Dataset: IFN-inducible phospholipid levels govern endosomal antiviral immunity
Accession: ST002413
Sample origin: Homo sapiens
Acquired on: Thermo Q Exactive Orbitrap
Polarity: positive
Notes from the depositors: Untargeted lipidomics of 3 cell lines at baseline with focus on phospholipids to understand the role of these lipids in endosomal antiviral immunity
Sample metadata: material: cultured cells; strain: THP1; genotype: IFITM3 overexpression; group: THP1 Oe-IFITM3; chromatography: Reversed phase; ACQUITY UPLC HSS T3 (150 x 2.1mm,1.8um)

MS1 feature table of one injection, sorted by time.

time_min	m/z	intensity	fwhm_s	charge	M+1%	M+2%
4.83	167.034	2.1e4	41	-	-	-
4.83	134.097	1.4e4	9	-	-	-
4.86	576.411	6.6e4	4	1	33	-
4.86	1030.688	1.4e4	15	1	46	-
4.86	302.145	1.3e4	33	-	-	-
4.86	484.385	5.5e4	5	-	-	-
4.86	304.156	1.8e4	6	-	-	-
4.86	299.258	1.6e4	36	-	-	-
4.86	341.305	1.5e4	36	-	-	-
4.86	141.133	1.5e4	62	-	-	-
4.89	279.159	3.4e5	31	-	-	-
4.89	502.348	4.0e4	19	2	59	-
4.89	366.264	1.6e4	22	-	-	-
4.89	149.023	2.7e5	42	-	-	-
4.89	191.070	6.6e4	33	-	-	-
4.89	570.341	2.3e4	4	-	-	-
4.89	986.662	2.2e4	20	1	59	-
4.89	223.097	1.5e4	22	-	-	-
4.89	210.084	1.3e4	40	-	-	-
4.92	300.290	1.1e5	5	1	15	-
4.92	358.343	2.1e4	5	-	-	-
4.92	371.163	7.2e4	9	1	20	-
4.92	480.335	5.2e4	23	-	-	-
4.92	532.385	5.0e4	5	1	32	-
4.92	366.285	2.7e4	4	-	-	-
4.95	268.264	1.0e5	4	1	17	-
4.95	301.141	6.6e4	31	-	-	-
4.95	942.636	4.1e4	22	1	55	17
4.95	429.380	7.6e4	4	1	23	-
4.95	440.358	6.0e4	5	-	-	-
4.95	393.309	4.2e4	4	-	-	-
4.95	150.027	2.3e4	43	-	-	-
4.95	155.149	1.8e4	20	-	-	-
4.98	480.837	2.4e4	16	2	45	-
4.98	458.322	5.5e4	19	2	44	-
4.98	436.309	2.7e4	23	-	-	-
4.98	610.372	1.7e4	4	-	-	-
4.98	443.305	1.5e4	10	-	-	-
5.01	267.172	1.6e5	13	1	14	-
5.01	898.610	7.6e4	21	1	49	15
5.01	412.321	3.0e4	15	-	-	-
5.01	354.277	3.0e4	6	-	-	-
5.01	368.293	2.9e4	7	-	-	-
5.01	399.251	9.4e4	5	1	20	-
5.01	205.086	6.5e4	29	1	12	-
5.01	488.358	4.7e4	5	-	-	-
5.01	159.042	3.7e4	27	-	-	-
5.01	211.109	2.0e4	11	-	-	-
5.04	478.322	1.5e5	8	1	39	-
5.04	457.304	4.8e4	5	-	-	-
5.04	486.356	3.4e4	6	-	-	-
5.04	500.371	2.5e4	4	-	-	-
5.04	242.284	1.8e4	9	-	-	-
5.04	528.294	1.7e4	4	-	-	-
5.04	854.583	1.4e5	23	1	47	14
5.04	396.332	5.8e4	4	-	-	-
5.04	311.222	4.3e4	4	-	-	-
5.04	328.248	3.0e4	4	-	-	-
5.04	255.159	2.3e4	5	-	-	-
5.04	416.337	2.0e4	4	-	-	-
5.04	598.335	1.9e4	4	-	-	-
5.04	127.125	1.8e4	15	-	-	-
5.04	436.811	1.5e4	25	-	-	-
5.07	468.309	7.0e4	4	1	27	-
5.07	398.327	2.9e4	11	-	-	-
5.07	812.564	2.5e4	25	-	-	-
5.07	316.285	1.7e4	5	-	-	-
5.11	195.186	6.3e4	542	-	-	-
5.11	444.332	3.4e4	5	-	-	-
5.11	485.358	2.6e4	22	-	-	-
5.11	313.274	2.4e4	7	-	-	-
5.13	810.557	1.9e5	25	1	46	-
5.13	387.358	2.3e4	5	-	-	-
5.13	494.325	1.8e4	4	-	-	-
5.14	335.279	5.1e4	4	-	-	-
5.14	352.306	4.0e4	5	-	-	-
5.14	393.332	2.2e4	4	-	-	-
5.14	570.340	1.7e4	5	-	-	-
5.16	655.316	5.9e4	4	-	-	-
5.17	724.511	5.3e4	22	1	21	-
5.17	743.434	1.9e4	17	-	-	-
5.17	787.460	1.5e4	17	-	-	-
5.19	500.277	5.9e4	4	1	28	-
5.20	441.332	2.4e4	5	-	-	-
5.20	400.306	2.1e4	4	-	-	-
5.20	630.479	1.9e4	9	-	-	-
5.20	281.248	1.4e4	116	-	-	-
5.20	570.421	1.4e4	4	-	-	-
5.25	604.385	2.8e5	4	1	41	9
5.25	609.340	2.4e5	4	1	37	-
5.25	625.314	5.3e4	4	1	34	-
5.25	291.253	3.1e4	4	-	-	-
5.25	308.280	2.1e4	4	-	-	-
5.26	655.382	2.0e4	20	1	43	-
5.26	699.408	1.8e4	15	-	-	-
5.26	586.453	1.7e4	20	-	-	-
5.26	349.306	1.5e4	4	-	-	-
5.26	683.434	1.4e4	15	-	-	-
5.28	347.363	2.7e5	38	1	20	3
5.28	333.348	1.0e5	35	1	24	-
